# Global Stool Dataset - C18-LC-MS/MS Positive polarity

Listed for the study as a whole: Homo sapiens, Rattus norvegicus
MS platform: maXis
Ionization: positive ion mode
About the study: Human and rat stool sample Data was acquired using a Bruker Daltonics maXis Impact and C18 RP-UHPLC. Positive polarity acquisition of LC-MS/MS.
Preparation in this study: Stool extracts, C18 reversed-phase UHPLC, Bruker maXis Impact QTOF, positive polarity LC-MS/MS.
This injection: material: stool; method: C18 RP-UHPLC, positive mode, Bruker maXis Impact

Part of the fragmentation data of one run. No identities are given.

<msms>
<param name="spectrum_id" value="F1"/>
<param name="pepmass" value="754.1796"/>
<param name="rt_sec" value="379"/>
<mz>133.081 177.106 102.064 124.076 146.088 155.093 221.130 168.100 131.065 117.086 175.089 199.118 134.084 113.055 159.095 178.109 111.069 219.113 190.112 115.071 265.154</mz>
<ab>1.000 0.523 0.462 0.431 0.288 0.227 0.096 0.075 0.061 0.061 0.060 0.056 0.055 0.048 0.039 0.036 0.034 0.024 0.024 0.024 0.020</ab>
</msms>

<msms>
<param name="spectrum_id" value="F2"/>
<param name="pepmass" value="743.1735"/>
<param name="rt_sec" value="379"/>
<mz>133.081 177.106 102.064 124.076 146.088 155.093 221.130 168.100 175.089 199.117 117.086 134.084 131.065 178.108 113.055 111.068 159.095 115.070 219.113 190.112</mz>
<ab>1.000 0.489 0.445 0.437 0.294 0.202 0.092 0.084 0.063 0.055 0.054 0.052 0.052 0.036 0.035 0.031 0.030 0.024 0.022 0.022</ab>
</msms>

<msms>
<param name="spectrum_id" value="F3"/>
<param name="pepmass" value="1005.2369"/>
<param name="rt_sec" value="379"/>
<mz>133.081 177.106 146.088 124.076 102.064 155.093 221.130 168.100 199.117 175.090 131.065 265.154 117.086 190.112 134.084 219.115 113.055 178.108 159.095 243.142 161.110 309.179</mz>
<ab>1.000 0.639 0.270 0.266 0.220 0.191 0.164 0.121 0.100 0.099 0.073 0.073 0.072 0.059 0.053 0.053 0.051 0.049 0.048 0.039 0.039 0.032</ab>
</msms>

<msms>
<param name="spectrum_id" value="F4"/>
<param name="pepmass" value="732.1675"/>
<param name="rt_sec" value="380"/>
<mz>133.081 177.105 124.076 102.063 146.088 155.093 221.130 168.100 131.064 175.090 199.118 117.087 134.084 111.068 178.109 113.056 159.096 190.113 219.115</mz>
<ab>1.000 0.425 0.409 0.387 0.258 0.196 0.094 0.081 0.074 0.070 0.057 0.055 0.043 0.041 0.040 0.036 0.035 0.029 0.024</ab>
</msms>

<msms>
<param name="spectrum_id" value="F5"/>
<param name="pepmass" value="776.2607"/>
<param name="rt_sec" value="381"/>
<mz>133.093 177.121 124.087 102.073 146.101 155.107 221.149 168.115 199.135 175.105 117.097 131.077 134.096 113.065 265.177 178.124 190.129 159.109 111.078 115.081 219.133</mz>
<ab>1.000 0.548 0.449 0.435 0.304 0.248 0.103 0.098 0.071 0.071 0.070 0.059 0.052 0.042 0.036 0.035 0.034 0.033 0.029 0.026 0.023</ab>
</msms>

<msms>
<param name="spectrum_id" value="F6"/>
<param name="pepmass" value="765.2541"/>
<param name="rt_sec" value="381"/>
<mz>133.093 177.121 102.073 124.087 146.101 155.107 168.115 221.149 175.105 117.097 131.077 134.096 199.135 113.065 178.124 159.109 111.078 115.081 190.129 265.178</mz>
<ab>1.000 0.495 0.430 0.415 0.317 0.200 0.106 0.100 0.066 0.063 0.061 0.059 0.050 0.043 0.039 0.037 0.031 0.029 0.029 0.028</ab>
</msms>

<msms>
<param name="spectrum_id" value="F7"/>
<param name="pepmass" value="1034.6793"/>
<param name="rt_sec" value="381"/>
<mz>133.093 177.121 124.087 146.101 102.073 221.149 155.107 175.105 168.115 131.076 199.135 117.097 265.178 134.096 190.129 178.124 113.065 219.133 159.109 243.164 309.206 161.125</mz>
<ab>1.000 0.660 0.276 0.271 0.222 0.176 0.174 0.114 0.108 0.089 0.088 0.075 0.067 0.060 0.055 0.055 0.049 0.046 0.043 0.043 0.039 0.035</ab>
</msms>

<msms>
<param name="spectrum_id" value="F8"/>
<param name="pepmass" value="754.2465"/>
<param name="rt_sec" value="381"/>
<mz>133.093 177.121 102.073 124.086 146.100 155.107 221.150 168.115 199.134 175.105 117.096 134.095 178.123 131.076 111.078 113.065 115.081 159.109 190.129 219.133</mz>
<ab>1.000 0.515 0.482 0.421 0.277 0.213 0.102 0.086 0.086 0.066 0.065 0.058 0.050 0.044 0.040 0.039 0.039 0.037 0.036 0.022</ab>
</msms>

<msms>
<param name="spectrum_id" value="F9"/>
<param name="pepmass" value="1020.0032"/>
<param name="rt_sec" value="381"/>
<mz>133.093 177.121 124.087 146.101 102.073 155.107 221.149 168.115 175.105 199.135 131.076 117.097 265.178 134.096 159.109 113.065 190.129 219.133 178.124 243.163 309.205 353.234</mz>
<ab>1.000 0.681 0.341 0.242 0.228 0.206 0.202 0.120 0.115 0.105 0.087 0.079 0.066 0.062 0.059 0.059 0.058 0.053 0.052 0.048 0.043 0.035</ab>
</msms>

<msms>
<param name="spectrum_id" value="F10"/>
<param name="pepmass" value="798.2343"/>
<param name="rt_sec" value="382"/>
<mz>133.086 177.112 124.081 102.068 146.094 155.099 221.138 168.107 175.096 117.091 199.125 131.070 134.089 178.115 113.060 159.101 190.119 265.164 115.075 111.073 219.122</mz>
<ab>1.000 0.574 0.436 0.422 0.309 0.241 0.122 0.105 0.079 0.073 0.070 0.062 0.055 0.045 0.042 0.038 0.036 0.034 0.029 0.029 0.022</ab>
</msms>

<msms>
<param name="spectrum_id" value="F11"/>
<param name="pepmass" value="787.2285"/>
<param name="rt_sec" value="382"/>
<mz>133.086 177.112 102.068 124.081 146.094 155.099 221.138 168.106 175.096 199.125 131.070 117.091 113.059 134.089 190.119 159.101 178.115 111.073 219.122 265.165 115.075 161.116</mz>
<ab>1.000 0.570 0.448 0.422 0.324 0.236 0.119 0.094 0.071 0.067 0.063 0.061 0.050 0.048 0.037 0.036 0.033 0.033 0.025 0.025 0.023 0.022</ab>
</msms>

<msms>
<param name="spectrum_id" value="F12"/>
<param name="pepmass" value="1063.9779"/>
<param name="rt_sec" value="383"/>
<mz>133.086 177.112 124.081 146.094 102.068 221.138 155.099 168.106 175.096 199.125 131.070 265.164 117.091 190.120 134.089 219.122 178.115 159.101 243.152 113.060 309.191 161.117</mz>
<ab>1.000 0.719 0.259 0.240 0.212 0.208 0.190 0.136 0.119 0.104 0.096 0.090 0.068 0.066 0.062 0.057 0.055 0.051 0.050 0.049 0.041 0.041</ab>
</msms>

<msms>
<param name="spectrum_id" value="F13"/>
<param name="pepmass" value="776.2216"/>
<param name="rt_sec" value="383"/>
<mz>133.086 177.112 124.081 102.067 146.094 155.099 221.138 168.106 175.096 199.125 117.091 134.089 131.070 111.073 159.101 178.115 113.059 265.163 219.123 190.120 161.117 157.086</mz>
<ab>1.000 0.641 0.579 0.477 0.369 0.193 0.123 0.114 0.089 0.086 0.075 0.068 0.061 0.042 0.041 0.039 0.037 0.031 0.030 0.030 0.024 0.022</ab>
</msms>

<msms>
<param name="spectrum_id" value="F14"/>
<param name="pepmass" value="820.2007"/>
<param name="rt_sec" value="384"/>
<mz>133.079 177.102 102.062 124.074 146.085 155.090 221.126 168.097 175.086 199.114 131.062 117.084 134.081 178.105 265.149 159.092 190.108 113.053 111.067 219.110 309.172 115.069</mz>
<ab>1.000 0.567 0.420 0.391 0.304 0.269 0.128 0.120 0.076 0.072 0.066 0.064 0.052 0.044 0.043 0.041 0.039 0.038 0.026 0.025 0.024 0.023</ab>
</msms>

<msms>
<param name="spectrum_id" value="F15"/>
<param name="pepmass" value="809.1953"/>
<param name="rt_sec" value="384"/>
<mz>133.079 177.102 102.062 124.074 146.085 155.090 221.126 168.097 199.114 175.086 131.063 117.084 178.105 134.082 113.053 190.109 159.092 111.067 219.109 265.149 161.108</mz>
<ab>1.000 0.511 0.417 0.412 0.267 0.223 0.101 0.092 0.071 0.067 0.063 0.056 0.045 0.044 0.042 0.042 0.033 0.029 0.028 0.026 0.023</ab>
</msms>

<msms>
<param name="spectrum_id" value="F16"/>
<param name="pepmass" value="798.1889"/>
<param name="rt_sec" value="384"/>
<mz>133.078 177.102 102.062 124.073 146.085 155.090 221.125 168.097 131.062 199.113 175.086 117.084 134.082 113.053 178.104 111.066 190.109 159.091 265.148 115.069 219.110</mz>
<ab>1.000 0.455 0.399 0.394 0.321 0.207 0.113 0.101 0.076 0.074 0.068 0.064 0.057 0.051 0.042 0.038 0.038 0.034 0.031 0.030 0.027</ab>
</msms>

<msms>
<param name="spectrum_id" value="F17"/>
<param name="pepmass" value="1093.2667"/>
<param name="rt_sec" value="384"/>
<mz>133.079 177.102 124.073 146.085 221.126 102.062 155.090 175.086 168.097 131.062 199.113 265.149 117.084 190.109 219.110 134.081 159.092 113.053 178.105 309.173 161.107 243.137</mz>
<ab>1.000 0.590 0.229 0.224 0.177 0.172 0.161 0.109 0.104 0.083 0.077 0.070 0.067 0.059 0.055 0.053 0.049 0.047 0.043 0.040 0.038 0.038</ab>
</msms>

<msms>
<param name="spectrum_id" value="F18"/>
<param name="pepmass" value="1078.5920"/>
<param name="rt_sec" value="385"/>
<mz>133.078 177.102 124.073 146.085 221.125 102.062 155.090 168.097 175.086 199.114 131.062 117.084 265.149 190.109 134.081 178.104 219.110 113.053 161.108 243.137 159.092 309.173</mz>
<ab>1.000 0.652 0.270 0.244 0.203 0.201 0.171 0.112 0.110 0.107 0.096 0.078 0.073 0.064 0.064 0.063 0.062 0.055 0.050 0.044 0.043 0.038</ab>
</msms>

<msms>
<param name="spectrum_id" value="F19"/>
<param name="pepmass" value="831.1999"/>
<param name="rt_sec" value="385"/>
<mz>133.078 177.101 102.061 124.073 146.084 155.089 221.124 168.095 175.085 117.083 199.112 131.061 134.081 113.053 159.091 178.104 190.107 265.146 219.107 111.066 115.068</mz>
<ab>1.000 0.547 0.410 0.403 0.341 0.197 0.123 0.116 0.088 0.071 0.065 0.063 0.055 0.053 0.045 0.041 0.041 0.038 0.032 0.029 0.025</ab>
</msms>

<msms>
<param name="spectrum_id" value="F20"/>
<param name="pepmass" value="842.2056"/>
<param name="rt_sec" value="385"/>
<mz>133.078 177.101 124.073 102.061 146.084 155.089 221.124 168.096 175.085 199.112 131.061 117.083 134.080 190.107 113.052 159.091 265.147 178.104 219.107 111.065 243.135 161.106</mz>
<ab>1.000 0.610 0.425 0.363 0.323 0.225 0.133 0.111 0.079 0.079 0.064 0.060 0.053 0.041 0.040 0.039 0.038 0.036 0.035 0.027 0.024 0.022</ab>
</msms>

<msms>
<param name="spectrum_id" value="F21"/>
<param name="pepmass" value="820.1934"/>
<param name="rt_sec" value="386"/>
<mz>133.077 177.100 124.072 102.061 146.084 155.088 221.123 168.095 175.084 199.111 117.083 131.061 134.080 178.103 113.052 190.106 159.091 111.065 265.146 219.110 115.068</mz>
<ab>1.000 0.536 0.425 0.382 0.337 0.213 0.119 0.118 0.077 0.075 0.066 0.064 0.062 0.054 0.044 0.038 0.035 0.033 0.032 0.028 0.026</ab>
</msms>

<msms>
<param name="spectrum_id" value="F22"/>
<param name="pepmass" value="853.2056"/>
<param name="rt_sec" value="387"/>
<mz>133.077 177.100 124.072 102.060 146.083 155.088 221.122 168.094 175.083 199.111 117.082 131.061 134.080 113.052 159.089 178.102 190.105 265.145 219.106 115.067 111.064 161.105</mz>
<ab>1.000 0.602 0.416 0.381 0.338 0.187 0.134 0.121 0.085 0.083 0.066 0.062 0.060 0.051 0.042 0.042 0.036 0.034 0.033 0.028 0.025 0.024</ab>
</msms>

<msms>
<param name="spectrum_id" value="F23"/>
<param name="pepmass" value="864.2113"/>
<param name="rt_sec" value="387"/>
<mz>133.077 177.100 102.060 124.072 146.083 155.088 221.123 168.094 199.111 175.083 131.060 117.082 134.079 178.102 190.106 113.051 265.145 115.066 159.090 219.106 161.105 111.064</mz>
<ab>1.000 0.604 0.421 0.418 0.346 0.226 0.150 0.130 0.098 0.086 0.076 0.074 0.058 0.051 0.050 0.044 0.043 0.035 0.034 0.032 0.029 0.028</ab>
</msms>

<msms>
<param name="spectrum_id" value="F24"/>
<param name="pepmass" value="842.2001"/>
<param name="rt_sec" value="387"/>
<mz>133.076 177.099 102.060 124.072 146.083 155.088 221.122 168.094 175.083 199.111 131.061 117.083 134.079 190.106 178.102 113.052 159.089 265.145 219.106 111.064 115.067 161.105</mz>
<ab>1.000 0.628 0.462 0.457 0.372 0.232 0.147 0.131 0.090 0.086 0.076 0.068 0.049 0.046 0.043 0.041 0.039 0.035 0.033 0.027 0.027 0.022</ab>
</msms>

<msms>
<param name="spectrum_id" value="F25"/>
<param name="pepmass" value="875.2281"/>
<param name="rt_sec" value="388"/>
<mz>133.078 177.102 124.073 102.062 146.085 155.090 221.125 168.097 175.086 199.113 117.084 131.063 134.081 113.053 190.108 159.092 265.149 178.105 219.109 111.066 115.068 161.107</mz>
<ab>1.000 0.625 0.401 0.390 0.305 0.209 0.141 0.123 0.086 0.083 0.071 0.068 0.057 0.057 0.041 0.038 0.038 0.037 0.034 0.026 0.024 0.022</ab>
</msms>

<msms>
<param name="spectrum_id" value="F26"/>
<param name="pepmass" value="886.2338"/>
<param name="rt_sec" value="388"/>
<mz>133.078 177.102 124.073 102.062 146.085 155.089 221.125 168.096 199.113 175.086 131.062 117.084 134.081 265.148 113.053 190.108 178.105 159.091 219.110 115.069 161.107 243.137</mz>
<ab>1.000 0.634 0.456 0.385 0.329 0.237 0.146 0.144 0.117 0.091 0.079 0.077 0.065 0.060 0.050 0.048 0.044 0.039 0.039 0.031 0.027 0.024</ab>
</msms>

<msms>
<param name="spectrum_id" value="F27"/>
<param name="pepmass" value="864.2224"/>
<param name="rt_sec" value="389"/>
<mz>133.078 177.101 124.073 102.061 146.085 155.089 221.125 168.097 175.085 199.113 131.062 117.084 134.081 190.108 113.053 178.104 159.092 219.109 115.068 161.107 265.149 243.136</mz>
<ab>1.000 0.567 0.378 0.373 0.324 0.199 0.125 0.103 0.084 0.080 0.071 0.061 0.050 0.046 0.043 0.040 0.037 0.035 0.032 0.031 0.030 0.028</ab>
</msms>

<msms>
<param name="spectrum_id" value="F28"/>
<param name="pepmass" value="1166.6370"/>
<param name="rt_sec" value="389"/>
<mz>133.078 177.101 124.073 146.085 221.125 102.061 155.090 175.086 131.062 265.148 168.097 117.084 199.113 134.081 219.109 190.108 159.092 113.053 178.105 309.172 161.108 243.136</mz>
<ab>1.000 0.610 0.236 0.221 0.216 0.153 0.142 0.141 0.105 0.100 0.097 0.089 0.084 0.071 0.068 0.060 0.054 0.052 0.049 0.048 0.046 0.041</ab>
</msms>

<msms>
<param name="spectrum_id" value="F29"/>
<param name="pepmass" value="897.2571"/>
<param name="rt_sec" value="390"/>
<mz>133.081 177.105 124.076 102.064 146.088 155.093 221.129 168.100 175.089 199.117 117.086 131.065 134.084 265.154 190.112 178.108 113.055 159.095 219.113 309.177 243.141 161.110</mz>
<ab>1.000 0.637 0.386 0.380 0.310 0.216 0.139 0.119 0.089 0.083 0.070 0.066 0.058 0.051 0.046 0.046 0.046 0.041 0.037 0.026 0.026 0.025</ab>
</msms>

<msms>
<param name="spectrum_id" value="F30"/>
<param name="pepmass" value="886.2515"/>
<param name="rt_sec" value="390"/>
<mz>133.081 177.105 124.075 102.063 146.087 155.093 221.129 168.100 175.089 199.117 117.086 134.084 113.055 131.064 178.108 190.112 159.095 265.153 161.110 111.068 219.113 243.140</mz>
<ab>1.000 0.613 0.425 0.370 0.314 0.207 0.137 0.122 0.089 0.079 0.072 0.062 0.059 0.054 0.047 0.046 0.041 0.041 0.032 0.032 0.031 0.026</ab>
</msms>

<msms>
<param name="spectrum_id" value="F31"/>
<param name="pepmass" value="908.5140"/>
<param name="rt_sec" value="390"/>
<mz>133.081 177.105 124.076 102.064 146.088 155.093 221.129 168.100 175.089 199.117 117.086 131.064 134.084 190.112 265.153 113.055 178.108 219.114 159.095 243.140 161.110 111.068</mz>
<ab>1.000 0.571 0.374 0.337 0.282 0.209 0.139 0.116 0.089 0.083 0.074 0.066 0.059 0.051 0.049 0.047 0.044 0.039 0.034 0.029 0.028 0.025</ab>
</msms>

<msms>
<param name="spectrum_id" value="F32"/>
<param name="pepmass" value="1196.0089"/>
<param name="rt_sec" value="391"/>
<mz>133.081 177.105 124.075 146.088 221.129 102.063 175.089 155.092 168.099 199.117 131.065 265.153 219.114 117.086 134.084 159.095 190.112 309.178 113.055 161.110 243.142 178.108</mz>
<ab>1.000 0.696 0.245 0.232 0.195 0.182 0.153 0.140 0.121 0.094 0.089 0.082 0.080 0.078 0.070 0.063 0.061 0.060 0.058 0.053 0.050 0.045</ab>
</msms>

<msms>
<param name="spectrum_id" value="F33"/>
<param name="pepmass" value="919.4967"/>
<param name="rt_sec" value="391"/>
<mz>133.078 177.101 124.072 102.061 146.084 155.088 221.124 168.095 175.085 117.083 199.112 131.061 190.107 134.080 113.052 265.147 159.090 178.103 219.108 243.135 161.105 309.169</mz>
<ab>1.000 0.640 0.371 0.323 0.301 0.191 0.155 0.129 0.095 0.080 0.073 0.060 0.057 0.056 0.054 0.047 0.046 0.045 0.035 0.033 0.031 0.026</ab>
</msms>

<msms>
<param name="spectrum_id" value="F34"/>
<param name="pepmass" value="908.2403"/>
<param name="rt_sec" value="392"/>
<mz>133.077 177.100 124.072 102.061 146.084 155.089 221.123 168.095 175.084 117.083 199.112 131.062 134.080 190.107 265.147 159.090 178.104 113.052 219.108 115.067 243.134 309.169</mz>
<ab>1.000 0.549 0.365 0.362 0.316 0.224 0.153 0.126 0.094 0.083 0.081 0.068 0.055 0.047 0.047 0.047 0.045 0.044 0.032 0.031 0.026 0.026</ab>
</msms>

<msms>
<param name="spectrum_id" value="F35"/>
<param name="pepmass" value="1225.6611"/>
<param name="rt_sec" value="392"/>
<mz>133.077 177.100 124.072 221.123 146.083 175.085 102.061 155.089 168.095 131.061 265.147 134.080 199.112 117.083 219.108 309.170 159.090 190.107 113.052 178.103 161.106 243.134</mz>
<ab>1.000 0.662 0.236 0.201 0.198 0.137 0.134 0.131 0.102 0.096 0.095 0.085 0.081 0.078 0.077 0.073 0.057 0.057 0.057 0.052 0.051 0.050</ab>
</msms>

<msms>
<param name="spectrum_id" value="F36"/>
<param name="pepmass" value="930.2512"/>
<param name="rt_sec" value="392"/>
<mz>133.077 177.100 124.072 102.061 146.084 155.089 221.123 168.096 175.084 199.112 131.061 117.083 190.107 113.052 134.080 265.147 159.091 178.103 161.107 219.108 243.135 115.068</mz>
<ab>1.000 0.625 0.389 0.310 0.309 0.191 0.170 0.138 0.107 0.083 0.079 0.068 0.058 0.055 0.052 0.048 0.046 0.042 0.034 0.034 0.031 0.028</ab>
</msms>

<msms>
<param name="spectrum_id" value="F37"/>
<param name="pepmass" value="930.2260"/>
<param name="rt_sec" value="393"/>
<mz>133.074 177.096 124.069 146.080 102.058 155.084 221.118 168.091 175.080 199.106 117.080 131.058 190.101 134.076 178.098 113.049 265.139 219.101 159.086 161.102 309.163 212.112</mz>
<ab>1.000 0.589 0.395 0.321 0.307 0.203 0.144 0.127 0.093 0.086 0.072 0.070 0.058 0.055 0.053 0.053 0.046 0.042 0.040 0.029 0.028 0.028</ab>
</msms>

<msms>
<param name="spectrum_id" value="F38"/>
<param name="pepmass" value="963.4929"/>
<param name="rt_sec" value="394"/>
<mz>133.074 177.096 124.069 102.058 146.080 155.084 221.117 199.106 168.091 175.079 134.077 117.080 131.058 265.139 190.102 113.049 178.099 159.086 219.101 309.161 115.065 243.129</mz>
<ab>1.000 0.618 0.354 0.309 0.297 0.170 0.156 0.103 0.100 0.093 0.070 0.069 0.063 0.055 0.055 0.051 0.048 0.044 0.042 0.040 0.036 0.035</ab>
</msms>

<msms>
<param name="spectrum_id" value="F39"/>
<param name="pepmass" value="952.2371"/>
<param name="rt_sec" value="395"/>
<mz>133.074 177.096 124.069 146.080 102.058 155.084 221.117 168.090 175.079 199.106 131.058 117.080 265.140 190.102 134.077 113.049 178.099 159.086 219.102 243.128 212.113 115.064</mz>
<ab>1.000 0.612 0.357 0.306 0.272 0.161 0.150 0.125 0.097 0.085 0.074 0.062 0.059 0.053 0.052 0.052 0.040 0.037 0.036 0.034 0.027 0.027</ab>
</msms>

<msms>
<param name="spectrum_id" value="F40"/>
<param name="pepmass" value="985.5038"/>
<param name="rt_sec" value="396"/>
<mz>133.074 177.095 124.069 146.080 102.058 155.084 221.117 168.090 175.080 199.106 117.080 131.058 190.101 265.139 134.076 113.049 219.101 159.086 178.098 161.101 309.161 243.128</mz>
<ab>1.000 0.611 0.354 0.301 0.260 0.174 0.163 0.121 0.104 0.084 0.071 0.071 0.069 0.065 0.055 0.053 0.047 0.041 0.040 0.034 0.034 0.031</ab>
</msms>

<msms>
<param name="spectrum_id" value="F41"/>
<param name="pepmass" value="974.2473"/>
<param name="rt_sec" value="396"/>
<mz>133.073 177.095 124.069 102.058 146.080 155.084 221.117 168.091 175.080 199.106 117.080 131.057 265.139 190.101 134.076 113.049 219.101 159.086 178.099 161.102 115.064 212.113</mz>
<ab>1.000 0.627 0.377 0.317 0.308 0.228 0.181 0.133 0.108 0.090 0.082 0.074 0.072 0.070 0.059 0.055 0.051 0.046 0.045 0.034 0.031 0.030</ab>
</msms>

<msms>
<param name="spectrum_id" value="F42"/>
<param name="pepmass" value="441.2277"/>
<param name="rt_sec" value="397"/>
<mz>133.073 102.058 124.068 177.094 146.080 155.084 178.097 265.132 134.077 91.069 115.066 131.056 143.080 139.035 137.056 251.773 76.957 253.922 138.023 199.102 312.087 333.191</mz>
<ab>1.000 0.644 0.462 0.445 0.312 0.152 0.146 0.145 0.132 0.113 0.097 0.094 0.092 0.091 0.089 0.087 0.085 0.084 0.083 0.083 0.083 0.083</ab>
</msms>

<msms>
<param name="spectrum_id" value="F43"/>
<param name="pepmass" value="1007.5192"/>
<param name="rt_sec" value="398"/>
<mz>133.074 177.096 124.070 146.080 102.058 221.118 155.085 168.091 199.106 175.080 131.058 117.080 265.140 190.102 159.087 134.077 113.049 178.099 219.102 243.129 309.163 212.113</mz>
<ab>1.000 0.646 0.369 0.282 0.269 0.202 0.182 0.125 0.104 0.103 0.081 0.076 0.075 0.061 0.058 0.058 0.055 0.054 0.048 0.042 0.040 0.035</ab>
</msms>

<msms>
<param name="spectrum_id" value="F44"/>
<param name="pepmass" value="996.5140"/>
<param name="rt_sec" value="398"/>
<mz>133.074 177.096 124.069 146.080 102.058 221.118 155.084 168.091 175.080 199.106 190.102 265.140 131.058 117.080 219.102 113.049 159.087 134.077 178.100 161.102 243.129 212.114</mz>
<ab>1.000 0.623 0.350 0.312 0.268 0.192 0.187 0.123 0.121 0.105 0.079 0.076 0.070 0.068 0.062 0.057 0.051 0.051 0.046 0.042 0.034 0.033</ab>
</msms>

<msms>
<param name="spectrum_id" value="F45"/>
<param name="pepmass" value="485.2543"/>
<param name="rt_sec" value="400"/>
<mz>133.075 102.059 124.070 177.094 146.079 289.127 184.055 168.090 174.057 473.227 260.055 195.042 131.060 175.054 111.061 118.850 175.082 117.084 229.112 196.070 408.174 240.084</mz>
<ab>1.000 0.568 0.389 0.268 0.238 0.209 0.205 0.185 0.140 0.134 0.129 0.126 0.120 0.120 0.117 0.115 0.114 0.111 0.109 0.108 0.108 0.106</ab>
</msms>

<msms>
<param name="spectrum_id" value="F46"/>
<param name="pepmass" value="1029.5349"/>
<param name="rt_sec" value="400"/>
<mz>133.074 177.097 124.070 146.081 102.059 221.119 155.085 168.092 175.081 199.107 131.059 265.141 219.104 113.049 117.080 190.103 134.077 159.087 178.100 161.103 144.063 243.130</mz>
<ab>1.000 0.634 0.313 0.276 0.212 0.196 0.195 0.154 0.129 0.117 0.098 0.085 0.084 0.075 0.075 0.071 0.064 0.061 0.056 0.048 0.043 0.038</ab>
</msms>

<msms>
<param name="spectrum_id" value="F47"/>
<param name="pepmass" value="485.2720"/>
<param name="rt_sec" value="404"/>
<mz>133.079 177.103 102.063 155.091 146.086 124.074 174.066 177.134 144.068 178.107 152.052 117.086 221.126 196.069 184.067 112.905 114.042 322.099 184.050 469.229 182.077 134.082</mz>
<ab>1.000 0.472 0.408 0.404 0.299 0.295 0.132 0.132 0.128 0.126 0.124 0.117 0.113 0.105 0.096 0.093 0.089 0.088 0.086 0.085 0.082 0.081</ab>
</msms>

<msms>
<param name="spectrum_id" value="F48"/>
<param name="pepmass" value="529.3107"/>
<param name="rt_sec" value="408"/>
<mz>133.083 177.108 102.065 124.078 146.089 155.097 136.039 357.266 144.075 277.089 196.080 152.057 437.227 134.087 221.133 525.284 131.063 447.232 174.067 322.129 137.061 245.145</mz>
<ab>1.000 0.561 0.548 0.406 0.188 0.135 0.120 0.116 0.113 0.101 0.098 0.094 0.094 0.086 0.084 0.073 0.068 0.066 0.066 0.062 0.061 0.061</ab>
</msms>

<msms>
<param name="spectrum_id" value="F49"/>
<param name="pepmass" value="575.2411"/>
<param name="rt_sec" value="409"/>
<mz>440.213 441.216 292.143 250.097 380.156 422.202 466.190 276.112 362.146 293.145 251.100 575.241 442.218 423.206 133.082 381.160 294.156 398.166 467.194 318.157 404.192 277.115</mz>
<ab>1.000 0.306 0.262 0.258 0.142 0.134 0.098 0.081 0.067 0.052 0.051 0.044 0.041 0.040 0.037 0.036 0.034 0.034 0.029 0.027 0.024 0.023</ab>
</msms>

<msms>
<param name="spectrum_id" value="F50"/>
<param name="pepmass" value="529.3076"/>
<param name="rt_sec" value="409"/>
<mz>133.082 177.106 102.065 124.077 146.091 168.101 178.109 147.111 155.095 190.114 154.044 221.131 134.086 481.249 136.034 115.073 139.052 152.054 277.093 349.178 201.157 145.014</mz>
<ab>1.000 0.613 0.503 0.371 0.298 0.201 0.146 0.126 0.121 0.118 0.113 0.102 0.100 0.096 0.087 0.086 0.084 0.080 0.078 0.077 0.077 0.075</ab>
</msms>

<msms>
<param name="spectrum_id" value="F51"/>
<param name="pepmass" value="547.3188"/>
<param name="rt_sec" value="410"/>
<mz>133.082 177.107 102.065 124.077 146.089 221.135 155.095 144.075 152.056 196.079 510.082 168.100 111.069 166.086 233.062 115.073 138.025 137.059 531.198 277.086 338.246 393.197</mz>
<ab>1.000 0.519 0.481 0.400 0.233 0.125 0.117 0.114 0.107 0.104 0.094 0.092 0.086 0.082 0.082 0.077 0.077 0.076 0.075 0.074 0.073 0.069</ab>
</msms>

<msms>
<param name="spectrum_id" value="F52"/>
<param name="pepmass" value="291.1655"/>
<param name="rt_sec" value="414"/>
<mz>166.084 106.064 148.076 167.084 91.054 173.083 149.132 289.208 162.133 280.125 145.003 148.037 167.152 107.083 159.115 181.987 137.053 237.117 173.131 173.050 194.102 254.066</mz>
<ab>1.000 0.409 0.314 0.238 0.193 0.147 0.126 0.122 0.121 0.121 0.117 0.116 0.116 0.114 0.110 0.105 0.103 0.098 0.095 0.093 0.093 0.093</ab>
</msms>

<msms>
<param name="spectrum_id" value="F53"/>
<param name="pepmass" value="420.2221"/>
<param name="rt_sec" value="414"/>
<mz>295.140 166.084 296.143 130.063 180.099 286.021 167.087 280.116 297.146 235.119</mz>
<ab>1.000 0.275 0.182 0.121 0.103 0.040 0.032 0.026 0.024 0.022</ab>
</msms>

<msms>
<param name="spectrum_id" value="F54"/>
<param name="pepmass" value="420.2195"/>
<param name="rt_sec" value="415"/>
<mz>295.139 166.083 296.141 130.062 180.098 286.021 167.085 280.115 277.127 164.067 131.065 297.143 235.118</mz>
<ab>1.000 0.268 0.178 0.125 0.089 0.051 0.029 0.027 0.025 0.023 0.023 0.021 0.021</ab>
</msms>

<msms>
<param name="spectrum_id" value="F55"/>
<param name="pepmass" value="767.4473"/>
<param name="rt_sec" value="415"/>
<mz>133.083 177.108 124.078 102.066 146.091 144.074 155.094 221.132 166.087 168.104 546.104 528.088 137.060 178.109 113.059 188.101 254.137 265.158 232.126 199.122 117.088 190.113</mz>
<ab>1.000 0.672 0.355 0.352 0.315 0.231 0.214 0.212 0.209 0.185 0.165 0.141 0.123 0.119 0.112 0.110 0.106 0.102 0.093 0.086 0.085 0.082</ab>
</msms>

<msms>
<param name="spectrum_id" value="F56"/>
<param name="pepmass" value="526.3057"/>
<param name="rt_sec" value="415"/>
<mz>133.083 102.065 177.107 337.247 124.078 146.091 196.081 236.089 155.095 490.285 213.160 227.177 144.073 233.063 225.159 180.097 221.133 199.145 357.267 137.062 174.066 240.106</mz>
<ab>1.000 0.541 0.464 0.456 0.448 0.354 0.303 0.299 0.288 0.275 0.266 0.246 0.233 0.216 0.198 0.194 0.192 0.187 0.187 0.186 0.182 0.180</ab>
</msms>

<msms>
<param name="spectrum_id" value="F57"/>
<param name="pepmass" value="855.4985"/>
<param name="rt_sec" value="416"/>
<mz>133.083 177.109 102.065 124.077 144.073 546.105 180.100 146.090 221.135 232.122 490.284 155.096 166.085 210.111 466.195 188.098 199.121 159.096 291.165 117.090 265.156 254.136</mz>
<ab>1.000 0.914 0.479 0.317 0.315 0.261 0.254 0.232 0.223 0.208 0.196 0.189 0.188 0.186 0.177 0.174 0.144 0.141 0.130 0.128 0.127 0.125</ab>
</msms>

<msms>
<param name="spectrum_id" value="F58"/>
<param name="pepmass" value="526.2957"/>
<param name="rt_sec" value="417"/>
<mz>133.080 102.064 177.104 124.075 337.237 146.089 236.082 168.101 490.279 144.070 233.062 147.032 117.086 131.052 218.072 185.122 161.124 227.168 155.093 213.156 166.043 437.216</mz>
<ab>1.000 0.536 0.523 0.416 0.270 0.260 0.251 0.237 0.235 0.216 0.206 0.199 0.183 0.183 0.177 0.176 0.168 0.166 0.165 0.147 0.143 0.142</ab>
</msms>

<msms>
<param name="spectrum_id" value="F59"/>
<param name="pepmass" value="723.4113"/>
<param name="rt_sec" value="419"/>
<mz>133.080 177.105 102.063 124.076 146.089 166.084 155.093 221.130 144.071 168.099 131.065 232.123 175.088 199.117 188.096 117.087 178.110 510.073 210.109 137.058 180.095 157.079</mz>
<ab>1.000 0.640 0.510 0.507 0.371 0.312 0.241 0.143 0.136 0.114 0.110 0.102 0.099 0.096 0.090 0.090 0.086 0.079 0.076 0.071 0.069 0.069</ab>
</msms>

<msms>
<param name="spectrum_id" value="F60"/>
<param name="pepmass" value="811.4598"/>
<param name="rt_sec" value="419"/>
<mz>133.081 177.105 144.072 124.076 102.064 166.082 221.130 188.095 146.087 546.091 168.097 166.045 528.082 232.122 210.108 137.058 175.086 265.154 155.094 131.062 193.105 134.084</mz>
<ab>1.000 0.735 0.455 0.403 0.343 0.329 0.254 0.211 0.208 0.201 0.190 0.144 0.141 0.140 0.132 0.123 0.116 0.114 0.111 0.109 0.104 0.100</ab>
</msms>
